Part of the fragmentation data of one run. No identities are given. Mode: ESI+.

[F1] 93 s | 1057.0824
major [> 20 %] at m/z 69.1014 / 135.9942 / 136.0701 / 137.0780 / 563.9470 / 774.6757 / 787.6260 / 915.9420 / 943.8120 / 943.9990 / 944.9850 / 944.9943 / 948.5323 / 995.9542 / 1037.2548.
moderate [5–20 %] at m/z 209.8960 / 398.2984 / 450.8293 / 495.7809 / 543.8937 / 619.7568 / 707.5051 / 932.1021 / 946.0207 / 946.6085 / 947.4108.
minor [≤ 5 %] at m/z 794.9802.

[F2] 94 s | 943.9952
major [> 20 %] at m/z 158.9537 / 174.8348 / 249.1792 / 451.4932 / 458.8479 / 596.7457 / 646.8434 / 664.6205 / 688.7419 / 693.7236 / 706.1402 / 736.7177 / 767.6289 / 790.0078 / 902.0265 / 924.4313 / 927.5869 / 943.9951.
moderate [5–20 %] at m/z 439.8167 / 458.6561 / 616.1403 / 678.9774 / 747.6437 / 839.0765 / 860.5327 / 877.6367.

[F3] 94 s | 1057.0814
major [> 20 %] at m/z 135.0143 / 136.0704 / 534.0426 / 781.6696 / 943.9906 / 946.9886.
moderate [5–20 %] at m/z 132.9890 / 136.1220 / 253.1632 / 289.3430 / 467.7847 / 471.3731 / 524.8876 / 605.6667 / 627.4511 / 667.0293 / 708.7395 / 746.8384 / 749.8221 / 829.9803 / 900.1385 / 927.0233 / 943.0421 / 943.8979 / 944.2465 / 944.9758 / 944.9906 / 945.9905 / 946.0517 / 946.1129 / 946.3945 / 948.8821 / 964.1483 / 1026.0548 / 1029.2961.

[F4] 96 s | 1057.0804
major [> 20 %] at m/z 119.0389 / 136.0744 / 137.0735 / 154.0784 / 211.0917 / 336.2662 / 524.8331 / 541.1035 / 594.7299 / 619.9952 / 651.7887 / 674.7006 / 708.6974 / 748.7220 / 788.6381 / 882.9874 / 933.0937 / 943.9832 / 944.9882 / 1003.8810.
moderate [5–20 %] at m/z 136.1360 / 921.9825 / 945.9970 / 995.9885 / 1031.6543 / 1039.9498.
minor [≤ 5 %] at m/z 971.5607.

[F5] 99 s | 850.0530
major [> 20 %] at m/z 254.9683 / 275.9820 / 369.9015 / 528.7111 / 550.8088 / 588.7451 / 602.7068 / 620.0939 / 629.5367 / 655.9719 / 675.9903 / 715.6445 / 807.9979 / 808.9957.
moderate [5–20 %] at m/z 175.9841 / 360.8696 / 460.9948 / 484.8117 / 507.9716 / 563.9613 / 583.9400 / 637.2861 / 639.8865 / 666.7927 / 671.7977 / 676.9872 / 694.0013 / 695.9953 / 726.6873 / 789.9797 / 794.0014 / 807.4509 / 809.9754 / 810.0433.
minor [≤ 5 %] at m/z 810.8423.

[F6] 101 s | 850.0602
major [> 20 %] at m/z 225.9568 / 276.9617 / 297.9514 / 325.7720 / 330.8933 / 348.9797 / 364.9951 / 451.9586 / 485.7195 / 576.5568 / 580.4919 / 583.9787 / 675.9690 / 676.2109 / 676.9926 / 717.9681 / 807.8358 / 808.0018 / 809.0027.
moderate [5–20 %] at m/z 411.9390 / 424.7705 / 431.9299 / 501.1403 / 563.3519 / 564.9876 / 589.7503 / 635.9655 / 636.7236 / 676.9460 / 696.6310 / 710.7864 / 718.0215 / 808.0793 / 808.5432 / 808.9450 / 810.9729.

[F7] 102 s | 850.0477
major [> 20 %] at m/z 245.9412 / 319.9241 / 321.9395 / 360.9113 / 503.9335 / 675.9876 / 807.9908.
moderate [5–20 %] at m/z 132.9822 / 133.9917 / 160.9727 / 183.9568 / 226.9488 / 233.9184 / 290.0002 / 299.9268 / 410.9862 / 431.9210 / 431.9436 / 439.8085 / 471.9525 / 478.7960 / 502.7993 / 521.9870 / 522.8559 / 523.9533 / 543.9313 / 543.9637 / 604.9471 / 655.9879 / 657.0074 / 671.7258 / 693.9755 / 769.0856 / 806.9763 / 808.9768 / 809.0696.

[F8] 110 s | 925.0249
major [> 20 %] at m/z 922.0100 / 923.0107.
moderate [5–20 %] at m/z 677.9798 / 789.9785.
minor [≤ 5 %] at m/z 229.9289 / 248.9189 / 251.9553 / 259.9337 / 279.9613 / 319.9311 / 321.9318 / 331.2125 / 339.9384 / 341.9391 / 341.9771 / 342.9222 / 344.6656 / 380.9353 / 382.7594 / 397.9854 / 451.9584 / 453.9380 / 454.9342 / 483.0087 / 543.8577 / 565.9659 / 658.9796 / 678.9762 / 734.7969 / 777.5052 / 790.9535 / 791.0037 / 807.9817 / 830.0447 / 922.1754 / 923.1667.

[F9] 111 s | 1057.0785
major [> 20 %] at m/z 100.9735 / 114.1157 / 136.0701 / 262.9629 / 461.5081 / 705.9131 / 790.0250 / 849.8582 / 943.9901 / 945.0015 / 945.0499.
moderate [5–20 %] at m/z 113.8649 / 134.0632 / 139.0450 / 676.9411 / 759.4291 / 761.1909 / 789.9858 / 806.6599 / 826.9902 / 895.5169 / 903.7314 / 929.5222 / 940.0133 / 941.7655 / 943.5193 / 944.2164 / 944.9605 / 946.0032 / 946.7012 / 947.4607 / 950.4713 / 954.6300 / 958.5391 / 1040.0204.
minor [≤ 5 %] at m/z 896.5596.

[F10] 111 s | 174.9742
major [> 20 %] at m/z 116.9719 / 128.9461 / 138.9513 / 156.9637 / 174.9744.

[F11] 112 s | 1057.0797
major [> 20 %] at m/z 131.0565 / 136.0709 / 136.1104 / 229.0820 / 573.5306 / 594.8218 / 633.7889 / 658.2118 / 662.5031 / 678.0234 / 680.7159 / 703.7726 / 705.7382 / 751.5290 / 752.0256 / 827.8829 / 900.9089 / 908.6021 / 943.9838 / 944.9913 / 965.1311.
moderate [5–20 %] at m/z 534.8110 / 563.5054 / 645.9527 / 684.1528 / 741.6854 / 945.3722.

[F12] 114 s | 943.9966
major [> 20 %] at m/z 465.3038 / 621.4724 / 686.2000 / 919.0468 / 943.9880.
moderate [5–20 %] at m/z 81.8966 / 107.9604 / 135.0049 / 186.0113 / 365.9157 / 368.6927 / 370.8207 / 461.0118 / 584.7048 / 642.7038 / 695.4595 / 708.2146 / 717.6744 / 763.6191 / 791.9610 / 797.0494 / 835.1083 / 897.1428 / 930.3163 / 941.3248.
minor [≤ 5 %] at m/z 540.8992.

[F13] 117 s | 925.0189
major [> 20 %] at m/z 922.0077 / 923.0166.
moderate [5–20 %] at m/z 565.9651 / 677.9748 / 789.9854.
minor [≤ 5 %] at m/z 142.9135 / 177.9886 / 206.0469 / 227.9297 / 229.9340 / 233.9822 / 247.9303 / 250.9052 / 318.9252 / 319.9302 / 321.9299 / 341.9326 / 433.9446 / 453.9521 / 454.9380 / 474.9449 / 525.9459 / 545.9581 / 546.9561 / 548.5270 / 566.9442 / 657.9556 / 680.0098 / 698.9652 / 769.9725 / 790.9804 / 807.9820 / 902.5345 / 921.7462 / 922.6874 / 925.0222.

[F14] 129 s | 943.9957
major [> 20 %] at m/z 943.9871.
moderate [5–20 %] at m/z 161.0028 / 186.9735 / 337.8481 / 344.9531 / 428.8080 / 498.9990 / 548.0793 / 620.6538 / 634.7559 / 644.8146 / 688.6265 / 736.8738 / 829.6243 / 923.0152.
minor [≤ 5 %] at m/z 657.9816.

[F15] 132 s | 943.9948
major [> 20 %] at m/z 480.4824 / 498.4833 / 574.7463 / 678.9457 / 769.9792 / 858.9270 / 943.9969.
moderate [5–20 %] at m/z 216.9293 / 376.9017 / 377.8832 / 451.2180 / 598.9595 / 651.7573 / 670.7607 / 677.7016 / 681.8063 / 722.1761 / 729.0496 / 738.0466 / 753.6962 / 766.7076 / 782.3336 / 806.7379 / 868.9426 / 882.2826 / 901.9958 / 927.1255 / 942.4851.

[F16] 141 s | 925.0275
major [> 20 %] at m/z 922.0094 / 923.0186.
moderate [5–20 %] at m/z 677.9771 / 789.9917.
minor [≤ 5 %] at m/z 166.0475 / 167.9379 / 200.9562 / 229.9223 / 238.9625 / 246.9160 / 247.9292 / 250.9107 / 256.9760 / 299.9164 / 319.9370 / 320.9181 / 321.9297 / 341.9420 / 393.8897 / 396.3387 / 413.9316 / 431.9589 / 432.9357 / 433.9497 / 453.9542 / 543.9604 / 565.9585 / 570.6125 / 657.9744 / 675.9753 / 678.9819 / 679.0173 / 772.8215 / 790.9817 / 922.1273 / 922.2543.

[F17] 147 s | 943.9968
major [> 20 %] at m/z 499.0571 / 507.4962 / 611.8199 / 630.7309 / 924.3586 / 944.0101.
moderate [5–20 %] at m/z 391.3183 / 476.8076 / 532.7830 / 563.9141 / 597.2222 / 638.7743 / 684.5329 / 720.1990 / 742.6396 / 784.4623 / 797.9154 / 822.8167 / 837.5551 / 846.9589 / 869.1545 / 892.6894 / 901.9786 / 921.9941 / 942.0643.
minor [≤ 5 %] at m/z 798.0953.

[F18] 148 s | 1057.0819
major [> 20 %] at m/z 119.9831 / 132.1136 / 135.1461 / 136.0712 / 943.9938 / 944.9896.
moderate [5–20 %] at m/z 107.0689 / 122.0589 / 281.1276 / 319.9248 / 540.8022 / 586.8005 / 612.1055 / 622.7733 / 642.7343 / 766.9232 / 774.8533 / 789.9853 / 790.1028 / 816.7019 / 883.1644 / 923.0399 / 944.1547 / 945.9691 / 946.0179 / 958.7542 / 985.0506 / 1039.8890.
minor [≤ 5 %] at m/z 937.7867.

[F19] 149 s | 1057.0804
major [> 20 %] at m/z 62.0538 / 114.0964 / 136.0727 / 850.5709 / 943.8972 / 943.9944 / 944.9800 / 945.9774 / 946.0475.
moderate [5–20 %] at m/z 152.0957 / 310.8617 / 322.8397 / 363.3577 / 488.7900 / 522.8280 / 533.8444 / 647.6935 / 704.5802 / 726.4078 / 739.9945 / 816.7411 / 819.5535 / 828.6842 / 829.5726 / 850.7451 / 874.6019 / 923.5715 / 942.6807 / 943.5486 / 945.0491.

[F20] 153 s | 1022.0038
major [> 20 %] at m/z 366.9179 / 466.2276 / 479.8112 / 568.2662 / 606.7596 / 644.6938 / 676.6249 / 683.6428 / 686.7636 / 702.0787 / 715.1815 / 718.0640 / 734.6500 / 790.0022 / 817.8173 / 825.5709 / 835.5460 / 853.2032 / 862.9867 / 922.0848 / 943.9824 / 944.1120 / 945.0021 / 945.9905 / 1022.0040.
moderate [5–20 %] at m/z 862.4489.

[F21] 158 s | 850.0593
major [> 20 %] at m/z 114.0942 / 199.7867 / 320.9149 / 323.2081 / 404.0307 / 458.8474 / 465.0632 / 498.7365 / 529.7775 / 552.0516 / 566.9426 / 572.7963 / 632.3109 / 656.9402 / 676.0108 / 682.3312 / 808.0015 / 809.0030.
moderate [5–20 %] at m/z 670.3895 / 680.5024 / 810.2353 / 818.7900.

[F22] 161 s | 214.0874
major [> 20 %] at m/z 109.0738 / 136.0740 / 148.0071.
moderate [5–20 %] at m/z 166.2089.

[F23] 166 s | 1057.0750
major [> 20 %] at m/z 136.0699 / 225.0511 / 498.1592 / 541.8997 / 679.6879 / 822.9935 / 887.6119 / 902.7915 / 943.9785 / 945.0060 / 946.0024 / 947.5151 / 949.3969 / 1021.9464 / 1037.9537 / 1051.9412.
moderate [5–20 %] at m/z 267.0387 / 593.1287 / 608.7122 / 625.8416 / 720.6422 / 756.6830 / 764.4335 / 780.6759 / 825.2275 / 833.0679 / 922.0180 / 927.8412 / 942.5284 / 944.2524 / 944.3624 / 944.9469 / 945.9625 / 946.1125 / 949.0167 / 950.7220.

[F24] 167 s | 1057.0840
major [> 20 %] at m/z 134.9656 / 136.0713 / 139.0495 / 431.3588 / 453.4955 / 474.1858 / 529.8647 / 535.0039 / 746.2831 / 792.9133 / 815.6266 / 943.4692 / 943.9969.
moderate [5–20 %] at m/z 246.0751 / 357.7153 / 572.8535 / 644.7336 / 688.8980 / 695.6798 / 728.3726 / 759.9658 / 831.7410 / 890.6442 / 944.9788 / 945.0288 / 945.1450 / 945.3531 / 945.6224 / 946.0142 / 946.9755 / 948.1028.

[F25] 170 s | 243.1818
major [> 20 %] at m/z 102.0899 / 123.1144.
moderate [5–20 %] at m/z 50.9082 / 63.9703 / 79.0506 / 84.0815 / 90.0742 / 95.0883 / 97.1012 / 101.0194 / 101.9799 / 103.0931 / 105.0702 / 120.0790 / 124.1212 / 128.1086 / 132.9706 / 138.9862 / 169.0876 / 171.1098 / 197.8896.
minor [≤ 5 %] at m/z 128.9482 / 135.0998 / 204.9313.

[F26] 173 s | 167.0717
major [> 20 %] at m/z 98.9615 / 136.9849 / 139.0533 / 140.0503 / 167.0707.
moderate [5–20 %] at m/z 47.0312.

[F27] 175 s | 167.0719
major [> 20 %] at m/z 139.0532 / 140.0493 / 141.0568 / 167.0732.
moderate [5–20 %] at m/z 93.9826 / 97.9582 / 104.0648 / 114.0434 / 115.0488 / 128.8398 / 131.9718 / 134.9449 / 140.0673 / 141.1582 / 141.9704 / 150.0629.

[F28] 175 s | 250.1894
major [> 20 %] at m/z 102.0924 / 103.0986 / 116.1071 / 123.1139 / 124.1198 / 133.9456 / 229.2026.
moderate [5–20 %] at m/z 67.9711 / 116.0806 / 120.0551 / 128.1094 / 131.0019 / 142.1223 / 143.9648 / 145.0582 / 154.1524 / 174.9796 / 191.9349 / 192.1169 / 212.9145 / 216.9236 / 234.9423.
minor [≤ 5 %] at m/z 124.1657 / 217.0380.

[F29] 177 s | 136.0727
major [> 20 %] at m/z 95.9982 / 104.0466 / 110.9801 / 115.0541 / 118.9064 / 120.0813 / 130.8425.

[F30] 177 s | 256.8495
major [> 20 %] at m/z 56.8944 / 68.9989 / 94.1178 / 99.0447 / 100.9655 / 102.0916 / 121.0977 / 123.1177 / 126.0492 / 128.1046 / 138.9650 / 142.0583 / 142.1248 / 145.0481 / 165.0999 / 167.0776 / 184.1049 / 184.1756 / 188.9439 / 198.1250 / 201.9252 / 202.1060 / 203.1035 / 236.9480.
moderate [5–20 %] at m/z 96.0938 / 108.0888 / 109.1343 / 124.1237 / 127.0366 / 129.0998 / 130.0673 / 132.9455 / 174.9797 / 180.9217 / 193.9117 / 227.1463.

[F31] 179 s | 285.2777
major [> 20 %] at m/z 103.0925 / 116.0673 / 121.0976 / 145.0463 / 146.0500 / 173.9228 / 184.1134 / 196.1074 / 198.9270 / 202.1052 / 224.0252 / 226.1274 / 240.9198 / 277.1307.
moderate [5–20 %] at m/z 88.0868 / 123.1123 / 126.9782 / 202.1260.

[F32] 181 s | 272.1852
major [> 20 %] at m/z 167.0715 / 168.0728.
moderate [5–20 %] at m/z 76.0811 / 88.9650 / 102.0884 / 105.0641 / 123.1188 / 126.9512 / 128.9482 / 145.0540 / 149.8994 / 155.9193 / 166.0678 / 170.1140 / 171.1071 / 172.1084 / 182.0935 / 187.8754 / 198.9661 / 206.0954 / 234.0460 / 234.9543 / 241.8875 / 246.1283.
minor [≤ 5 %] at m/z 167.1855 / 182.1389.

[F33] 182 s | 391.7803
major [> 20 %] at m/z 95.9903 / 102.0901 / 116.1057 / 116.1229 / 123.1131 / 142.1241 / 145.0725 / 149.0206 / 192.0533 / 195.0578 / 200.1358 / 202.1028 / 203.1741 / 204.1115 / 218.9362 / 235.0519 / 236.8680 / 256.9584 / 284.8675 / 309.1481 / 354.8939.
moderate [5–20 %] at m/z 92.8591 / 101.0554 / 123.0238 / 140.0676 / 166.0576 / 265.8560 / 284.1826 / 291.0856 / 302.1920 / 307.9768 / 312.7631 / 315.8719 / 316.7994 / 317.0333 / 317.1396.

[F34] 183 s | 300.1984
major [> 20 %] at m/z 99.0424 / 100.0495 / 102.0914 / 115.0659 / 116.1057 / 123.1151 / 126.0542 / 143.0916 / 145.0491 / 159.0627 / 202.1057 / 216.1196 / 227.1310 / 245.1502.
moderate [5–20 %] at m/z 48.9212 / 61.9002 / 80.9662 / 102.0262 / 110.0920 / 121.0341 / 139.9452 / 146.0475 / 147.0474 / 162.0806 / 170.0789 / 191.1443 / 217.1186 / 229.1181 / 284.1849.

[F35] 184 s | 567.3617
major [> 20 %] at m/z 102.0905 / 123.1234 / 145.0475 / 146.0609 / 152.9470 / 156.1034 / 160.0824 / 202.1055 / 203.1053 / 284.1714 / 324.2182 / 327.2249 / 359.1701 / 385.2666 / 485.2958 / 486.2829 / 544.3349 / 567.3698.
moderate [5–20 %] at m/z 66.0841 / 137.0757 / 154.9417 / 156.9425 / 162.0704 / 258.8924 / 286.3173 / 367.0169 / 367.2610 / 371.1274 / 392.8316 / 407.8125 / 445.2681 / 459.6624 / 507.5051 / 538.5873 / 543.8056 / 545.9940.

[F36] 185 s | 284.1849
major [> 20 %] at m/z 98.0706 / 99.0433 / 101.0228 / 102.0907 / 110.0908 / 115.0681 / 123.1176 / 128.1067 / 143.0969 / 145.0476 / 146.0597 / 162.0833 / 170.0805 / 181.0931 / 202.0242 / 202.1042 / 203.0525 / 203.1028 / 213.0105 / 226.9303 / 227.1343 / 228.1172 / 228.1763 / 245.1460.
moderate [5–20 %] at m/z 99.0032 / 123.0461 / 124.1214 / 127.0523 / 140.0066 / 147.0500 / 167.0622 / 204.1061 / 219.9714 / 224.1415 / 227.2513.
minor [≤ 5 %] at m/z 170.1558.

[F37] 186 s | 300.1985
major [> 20 %] at m/z 86.0477 / 99.0440 / 102.0913 / 116.0352 / 123.1177 / 132.0795 / 143.0945 / 145.0519 / 145.1663 / 146.0549 / 153.0967 / 159.0656 / 160.8668 / 202.1059 / 203.1103 / 216.1245 / 242.1387.
moderate [5–20 %] at m/z 95.0722 / 95.0916 / 98.0588 / 103.0926 / 115.0376 / 128.1113 / 192.8821 / 197.9403 / 213.9149 / 217.1320 / 246.1787 / 264.1392.

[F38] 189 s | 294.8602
major [> 20 %] at m/z 70.0661 / 99.0457 / 102.0918 / 123.1150 / 128.1066 / 143.0912 / 145.0496 / 147.9830 / 159.0668 / 162.9281 / 184.0918 / 202.1056 / 227.1341 / 243.7703.
moderate [5–20 %] at m/z 59.0814 / 101.0206 / 102.0081 / 115.0360 / 116.1059 / 120.1140 / 124.1192 / 127.0590 / 144.0675 / 156.1009 / 193.8728 / 198.9354 / 200.0965 / 228.1191 / 245.1470 / 254.9080 / 255.1687 / 284.1862.

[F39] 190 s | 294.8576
major [> 20 %] at m/z 47.9295 / 93.0664 / 99.0435 / 102.0900 / 115.0372 / 115.0680 / 123.1137 / 124.1147 / 126.0514 / 143.0944 / 144.0985 / 145.0199 / 145.0475 / 159.0612 / 168.9310 / 184.1026 / 200.9308 / 202.1041 / 203.1119 / 216.1194 / 217.1251 / 228.1251 / 277.1538 / 284.1795.
moderate [5–20 %] at m/z 99.0605 / 100.0456 / 101.0195 / 117.9922 / 128.1089 / 159.1445 / 162.0680 / 168.1779 / 179.9671 / 202.9729 / 278.7367.

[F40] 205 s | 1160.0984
major [> 20 %] at m/z 133.9819 / 158.9562 / 181.0554 / 239.0876 / 240.0924 / 241.0663 / 280.1107 / 351.8037 / 440.9528 / 475.7260 / 776.7214 / 841.1244 / 872.7023 / 893.6946 / 901.9547 / 1092.4910.
moderate [5–20 %] at m/z 132.8559 / 239.1189 / 240.0400 / 257.1021 / 484.5707 / 511.5081 / 673.9611 / 688.9873 / 802.9665 / 806.6311 / 844.6088 / 864.6011 / 909.5922 / 913.5283 / 932.9533 / 944.0018 / 950.9370 / 986.4128 / 1102.6986.

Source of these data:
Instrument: maXis
Dose: 10 µM
Run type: standard
Extract: methanol
Title: NIH Pharmacologically Active Library
